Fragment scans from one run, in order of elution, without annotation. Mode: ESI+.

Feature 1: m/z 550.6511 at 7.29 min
298.352, 100.0; 129.071, 22.2; 117.067, 21.2; 119.083, 19.8; 299.342, 16.7; 105.067, 15.9;
131.082, 11.5; 155.090, 11.5; 143.084, 9.4; 183.116, 9.4

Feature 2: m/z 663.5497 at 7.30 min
327.076, 100.0; 147.121, 50.0; 383.144, 27.8; 105.071, 24.7; 439.201, 24.7; 109.102, 22.7;
251.051, 22.2; 148.123, 19.6; 194.084, 18.6; 384.146, 18.6

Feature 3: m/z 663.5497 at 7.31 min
327.076, 100.0; 383.140, 42.5; 328.095, 30.6; 439.201, 27.0; 105.067, 23.8; 251.045, 20.2;
147.123, 18.1; 440.226, 16.1; 441.219, 14.5; 155.085, 14.0

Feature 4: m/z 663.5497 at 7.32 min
327.084, 100.0; 383.128, 75.1; 251.041, 40.9; 147.128, 26.4; 384.134, 26.4; 119.092, 18.1;
159.127, 18.1; 211.147, 18.1; 111.084, 17.6; 126.976, 16.6

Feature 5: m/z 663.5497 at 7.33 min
327.076, 100.0; 328.076, 30.0; 383.124, 21.8; 251.048, 17.5; 439.205, 13.5; 147.121, 12.5;
111.045, 11.9; 384.126, 9.9; 106.074, 8.9; 135.076, 8.6

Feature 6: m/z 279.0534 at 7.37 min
152.058, 100.0; 128.064, 78.7; 153.071, 64.1; 115.054, 60.0; 129.071, 49.2; 133.015, 40.6;
183.046, 34.9; 151.050, 29.5; 157.020, 27.3; 170.032, 24.4

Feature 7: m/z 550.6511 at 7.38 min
298.341, 100.0; 105.071, 30.1; 296.341, 21.2; 143.086, 20.3; 128.066, 18.0; 169.102, 16.8;
119.092, 16.5; 299.360, 15.9; 118.072, 14.5; 131.085, 14.5

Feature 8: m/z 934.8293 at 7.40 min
105.067, 100.0; 117.071, 87.5; 119.083, 68.0; 131.080, 59.4; 133.098, 51.1; 143.081, 37.3;
159.114, 36.2; 129.073, 35.1; 107.084, 31.2; 145.105, 31.2

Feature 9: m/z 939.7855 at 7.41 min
119.086, 100.0; 131.085, 95.6; 145.103, 74.4; 117.073, 70.0; 105.071, 56.2; 129.075, 51.9;
183.116, 50.0; 143.089, 40.0; 226.955, 36.3; 147.128, 35.0

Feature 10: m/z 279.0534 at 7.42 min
152.060, 100.0; 170.029, 53.1; 128.062, 51.0; 153.066, 34.0; 127.054, 33.8; 115.054, 29.3;
183.041, 25.1; 129.068, 23.8; 106.999, 20.2; 157.018, 19.6

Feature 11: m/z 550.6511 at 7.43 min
298.352, 100.0; 299.349, 32.1; 296.326, 22.3; 129.066, 20.6; 119.081, 18.8; 105.065, 17.0;
327.073, 17.0; 128.059, 16.0; 117.069, 15.3; 153.074, 13.8

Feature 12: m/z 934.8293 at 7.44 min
119.083, 100.0; 105.065, 62.8; 143.081, 62.8; 159.117, 61.8; 145.103, 60.9; 117.071, 59.9;
131.087, 46.4; 155.088, 45.9; 169.099, 45.4; 133.098, 41.6

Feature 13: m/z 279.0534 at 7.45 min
152.060, 100.0; 128.062, 72.5; 153.066, 55.4; 170.027, 34.2; 133.020, 30.7; 201.047, 28.8;
115.052, 28.3; 157.015, 23.9; 171.039, 22.7; 145.021, 22.4

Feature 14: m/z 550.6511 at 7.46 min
298.345, 100.0; 327.076, 75.0; 215.024, 38.9; 153.069, 34.2; 152.060, 28.0; 233.047, 23.0;
128.068, 20.7; 131.085, 20.4; 299.353, 20.4; 105.071, 17.9

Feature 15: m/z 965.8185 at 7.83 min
105.069, 100.0; 119.088, 78.5; 117.073, 66.1; 131.087, 64.2; 129.068, 48.0; 145.100, 40.1;
133.102, 31.7; 159.119, 28.2; 109.105, 27.2; 107.084, 26.0

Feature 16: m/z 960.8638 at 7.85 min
131.087, 100.0; 105.071, 96.2; 119.088, 68.8; 117.071, 64.5; 145.103, 46.6; 133.105, 38.1;
129.068, 35.4; 143.089, 29.1; 109.102, 26.4; 159.119, 26.3

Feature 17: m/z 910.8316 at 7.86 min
105.067, 100.0; 119.086, 93.2; 131.089, 71.6; 133.105, 66.3; 117.071, 63.9; 161.131, 37.2;
145.098, 34.1; 171.120, 33.9; 159.117, 31.9; 129.068, 30.2

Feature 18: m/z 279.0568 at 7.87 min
152.063, 100.0; 128.062, 76.0; 153.066, 73.2; 170.035, 45.8; 133.020, 44.6; 183.041, 43.1;
115.057, 41.5; 107.001, 32.3; 129.071, 30.8; 127.056, 29.8

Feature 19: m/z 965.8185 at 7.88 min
105.071, 100.0; 131.089, 72.2; 117.073, 61.7; 119.086, 50.6; 133.102, 32.1; 145.105, 25.2;
107.086, 23.4; 129.073, 21.7; 115.057, 18.6; 142.077, 17.9

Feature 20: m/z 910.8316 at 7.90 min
119.083, 100.0; 105.069, 94.1; 131.087, 65.5; 133.100, 58.9; 107.086, 49.1; 117.073, 48.1;
145.100, 42.8; 121.104, 36.9; 109.102, 31.0; 161.126, 30.3

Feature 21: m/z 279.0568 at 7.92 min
152.063, 100.0; 128.062, 92.3; 153.069, 61.9; 170.021, 48.2; 157.020, 44.1; 115.054, 43.8;
133.022, 40.1; 183.041, 35.4; 171.037, 34.4; 127.059, 33.8

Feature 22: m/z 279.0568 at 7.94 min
152.063, 100.0; 128.064, 86.3; 170.029, 54.8; 153.071, 47.8; 127.054, 44.3; 183.035, 44.3;
107.003, 33.5; 171.029, 30.0; 154.073, 25.7; 133.022, 22.7

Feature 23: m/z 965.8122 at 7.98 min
119.088, 100.0; 105.069, 82.7; 131.085, 80.8; 117.067, 69.9; 133.105, 40.7; 129.068, 36.0;
145.095, 35.1; 107.084, 29.1; 143.081, 27.8; 159.117, 25.8

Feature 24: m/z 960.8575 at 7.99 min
105.069, 100.0; 131.085, 82.6; 119.083, 82.1; 117.069, 55.9; 145.100, 46.8; 129.068, 46.6;
133.100, 36.4; 143.086, 23.2; 157.100, 22.0; 159.117, 18.4

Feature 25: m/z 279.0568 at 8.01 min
152.063, 100.0; 128.064, 74.3; 153.069, 54.4; 170.029, 42.8; 157.020, 41.9; 107.003, 41.3;
115.050, 38.2; 133.024, 30.6; 129.071, 26.3; 171.034, 25.7

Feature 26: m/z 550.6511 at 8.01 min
298.341, 100.0; 105.069, 50.0; 299.353, 27.0; 550.644, 27.0; 107.084, 18.1; 157.105, 17.2;
145.095, 16.4; 296.333, 16.1; 128.062, 14.9; 146.112, 13.5

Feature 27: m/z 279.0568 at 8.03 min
152.058, 100.0; 128.064, 75.1; 153.071, 50.4; 170.029, 46.2; 115.057, 38.0; 107.003, 34.4;
133.017, 31.9; 171.037, 29.2; 183.041, 28.0; 127.052, 24.6

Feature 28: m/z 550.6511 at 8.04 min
298.345, 100.0; 105.071, 32.0; 131.087, 26.4; 107.084, 25.1; 119.088, 25.1; 128.066, 21.8;
117.071, 20.5; 155.088, 16.5; 299.356, 15.8; 109.102, 14.2

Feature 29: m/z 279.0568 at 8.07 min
128.064, 100.0; 152.063, 92.5; 171.034, 49.8; 153.066, 48.8; 129.071, 37.9; 115.057, 32.1;
127.049, 31.4; 170.024, 29.3; 183.041, 28.7; 133.027, 26.3

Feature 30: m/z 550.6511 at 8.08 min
298.341, 100.0; 105.073, 23.6; 296.330, 22.1; 119.083, 21.8; 299.349, 19.9; 129.071, 19.0;
143.081, 16.9; 171.112, 13.0; 117.067, 12.4; 168.093, 12.1

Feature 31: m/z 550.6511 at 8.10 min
298.345, 100.0; 157.100, 24.2; 105.067, 22.8; 299.356, 18.5; 133.107, 17.9; 147.116, 15.7;
129.064, 14.8; 296.326, 14.8; 159.117, 14.0; 145.105, 11.4

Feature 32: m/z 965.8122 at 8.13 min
117.069, 100.0; 105.069, 93.8; 119.086, 91.7; 131.085, 72.0; 145.103, 40.1; 133.102, 37.2;
143.086, 36.1; 157.105, 36.1; 129.068, 34.8; 107.086, 31.1

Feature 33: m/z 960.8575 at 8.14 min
105.069, 100.0; 131.087, 83.6; 119.088, 78.8; 117.071, 63.4; 133.098, 37.4; 129.068, 36.7;
143.086, 32.5; 159.119, 32.0; 107.082, 31.8; 145.100, 29.0

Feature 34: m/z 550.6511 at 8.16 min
298.348, 100.0; 119.083, 21.3; 299.356, 14.9; 296.337, 14.3; 105.067, 13.3; 159.122, 10.1;
143.084, 9.7; 198.234, 9.5; 128.062, 9.1; 117.065, 8.4

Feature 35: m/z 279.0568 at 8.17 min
152.063, 100.0; 153.069, 70.7; 128.059, 63.3; 115.059, 50.0; 129.073, 33.7; 170.024, 31.1;
127.054, 29.9; 171.034, 28.1; 133.017, 26.0; 154.081, 25.4

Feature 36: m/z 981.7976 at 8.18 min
119.086, 100.0; 105.065, 71.8; 365.197, 64.9; 313.184, 64.1; 117.069, 58.8; 158.086, 52.7;
679.424, 46.6; 556.378, 41.2; 107.082, 37.4; 341.225, 36.6

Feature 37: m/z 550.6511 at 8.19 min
298.348, 100.0; 296.337, 20.5; 119.088, 19.5; 299.331, 19.2; 130.072, 18.9; 117.069, 16.4;
105.071, 14.5; 135.083, 12.3; 121.099, 10.7; 131.087, 10.1

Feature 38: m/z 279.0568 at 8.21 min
152.066, 100.0; 128.062, 81.2; 115.054, 71.1; 153.069, 60.2; 170.027, 42.8; 157.023, 40.9;
183.038, 33.1; 133.013, 31.6; 119.074, 27.7; 171.042, 27.4

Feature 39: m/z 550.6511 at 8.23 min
298.345, 100.0; 299.345, 34.0; 296.341, 19.1; 127.049, 15.8; 105.071, 15.2; 143.079, 15.2;
119.086, 13.5; 117.078, 13.2; 155.085, 12.9; 176.126, 10.6

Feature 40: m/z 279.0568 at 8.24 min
128.059, 100.0; 152.060, 98.5; 153.069, 60.3; 115.054, 48.5; 133.020, 41.2; 170.027, 40.9;
183.032, 30.0; 157.023, 26.8; 107.005, 26.5; 127.052, 22.9

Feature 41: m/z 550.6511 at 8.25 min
298.352, 100.0; 156.088, 21.5; 299.363, 17.8; 296.326, 15.5; 119.083, 15.0; 352.296, 11.3;
105.065, 11.0; 107.086, 10.2; 131.080, 10.2; 135.078, 10.2

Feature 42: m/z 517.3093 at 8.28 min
106.902, 100.0; 108.904, 93.2; 175.977, 92.6; 177.977, 61.0; 176.961, 28.0; 174.968, 26.0;
107.086, 13.2; 105.069, 11.4; 243.015, 9.0; 121.099, 8.8

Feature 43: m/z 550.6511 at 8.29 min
298.352, 100.0; 105.069, 10.9; 131.092, 9.4; 156.086, 9.2; 299.345, 9.0; 145.095, 8.8;
296.333, 8.8; 170.109, 7.9; 188.091, 7.9; 155.085, 7.7

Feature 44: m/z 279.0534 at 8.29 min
152.063, 100.0; 128.059, 97.4; 153.071, 60.9; 115.054, 48.7; 183.038, 38.4; 127.052, 38.1;
170.024, 34.8; 133.022, 32.8; 171.034, 27.5; 151.060, 27.1

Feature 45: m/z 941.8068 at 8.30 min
119.083, 100.0; 105.071, 95.9; 117.069, 66.2; 131.085, 59.1; 129.068, 45.4; 145.095, 44.6;
107.084, 39.4; 169.099, 33.8; 159.114, 27.1; 143.084, 25.3

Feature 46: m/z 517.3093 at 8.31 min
106.904, 100.0; 175.974, 98.9; 108.904, 70.7; 177.975, 65.3; 174.968, 43.1; 176.969, 32.5;
135.119, 13.3; 107.086, 10.5; 123.116, 8.7; 121.104, 8.5

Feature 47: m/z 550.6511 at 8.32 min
298.345, 100.0; 299.353, 23.4; 119.088, 22.8; 105.065, 19.9; 129.073, 17.6; 296.323, 14.3;
297.352, 12.7; 143.091, 12.4; 131.092, 11.7; 107.086, 10.4

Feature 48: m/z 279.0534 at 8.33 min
152.058, 100.0; 128.064, 81.4; 153.066, 56.9; 170.032, 50.7; 171.034, 46.5; 115.057, 38.9;
157.018, 34.9; 154.078, 30.4; 183.030, 28.7; 133.024, 25.3

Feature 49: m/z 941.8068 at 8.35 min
119.086, 100.0; 105.071, 74.7; 131.085, 52.8; 117.069, 48.6; 133.100, 44.9; 145.103, 37.8;
147.116, 33.8; 143.084, 26.7; 121.099, 24.4; 129.075, 24.4

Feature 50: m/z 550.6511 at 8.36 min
298.345, 100.0; 299.349, 33.9; 296.337, 28.0; 143.089, 12.2; 126.971, 10.9; 128.064, 10.9;
315.993, 10.5; 109.105, 10.2; 159.125, 9.9; 107.966, 9.5

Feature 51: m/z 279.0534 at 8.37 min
152.060, 100.0; 128.059, 95.0; 153.071, 72.0; 115.054, 62.4; 170.027, 59.7; 133.017, 42.3;
129.071, 39.7; 183.038, 35.0; 107.007, 31.0; 154.073, 26.7

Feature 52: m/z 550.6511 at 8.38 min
298.355, 100.0; 296.333, 22.5; 299.335, 21.5; 119.086, 19.5; 145.103, 14.7; 155.085, 14.7;
297.338, 11.9; 156.094, 9.9; 111.041, 9.6; 115.057, 9.2

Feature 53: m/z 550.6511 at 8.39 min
298.348, 100.0; 299.356, 16.4; 296.333, 13.6; 117.069, 11.3; 128.055, 10.6; 202.162, 9.3;
107.966, 8.8; 105.067, 7.1; 158.104, 7.1; 184.111, 7.1

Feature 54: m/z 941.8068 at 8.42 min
119.083, 100.0; 105.069, 90.7; 117.071, 57.7; 131.085, 57.1; 145.100, 44.0; 133.100, 36.3;
129.073, 35.3; 107.084, 31.9; 121.101, 23.2; 147.121, 20.5

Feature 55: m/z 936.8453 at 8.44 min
105.069, 100.0; 119.086, 90.8; 131.085, 78.9; 117.069, 67.7; 133.100, 47.3; 145.103, 39.6;
129.071, 31.2; 121.101, 26.7; 171.114, 24.3; 107.088, 23.7

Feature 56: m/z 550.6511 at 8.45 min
298.345, 100.0; 299.360, 24.9; 117.071, 18.8; 296.323, 12.6; 145.103, 10.8; 297.338, 9.5;
167.083, 9.3; 282.316, 8.5; 241.041, 8.0; 105.077, 7.5

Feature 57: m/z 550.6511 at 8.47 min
298.348, 100.0; 299.342, 25.8; 296.330, 23.1; 145.103, 18.3; 105.071, 13.5; 201.166, 12.9;
107.090, 9.3; 133.107, 9.3; 154.971, 8.7; 297.331, 8.7

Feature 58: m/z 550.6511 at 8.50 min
298.341, 100.0; 299.345, 24.0; 550.644, 22.7; 296.326, 15.6; 263.239, 6.6; 175.009, 5.5;
107.968, 5.3; 142.077, 5.3; 239.130, 5.3; 145.100, 5.1

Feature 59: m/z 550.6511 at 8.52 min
298.345, 100.0; 296.333, 39.3; 299.349, 11.5; 309.268, 10.3; 133.105, 8.5; 107.094, 7.9;
297.335, 7.9; 312.214, 7.6; 155.083, 7.3; 146.078, 6.9

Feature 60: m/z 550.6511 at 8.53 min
298.345, 100.0; 299.349, 41.5; 296.333, 20.4; 145.090, 12.1; 341.992, 9.3; 159.114, 8.7;
117.078, 7.4; 135.007, 7.4; 297.331, 7.4; 261.172, 6.8

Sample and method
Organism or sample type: Gambierdiscus balechii
Strain: GtoxSAM092414
Method: DDA UPLC-HRMS/MS
Material: dinoflagellate cell extract
Project: Global mass spectrometric analysis reveals chemical diversity of secondary metabolites and 44-methylgambierone production in Philippine Gambierdiscus strains
Repository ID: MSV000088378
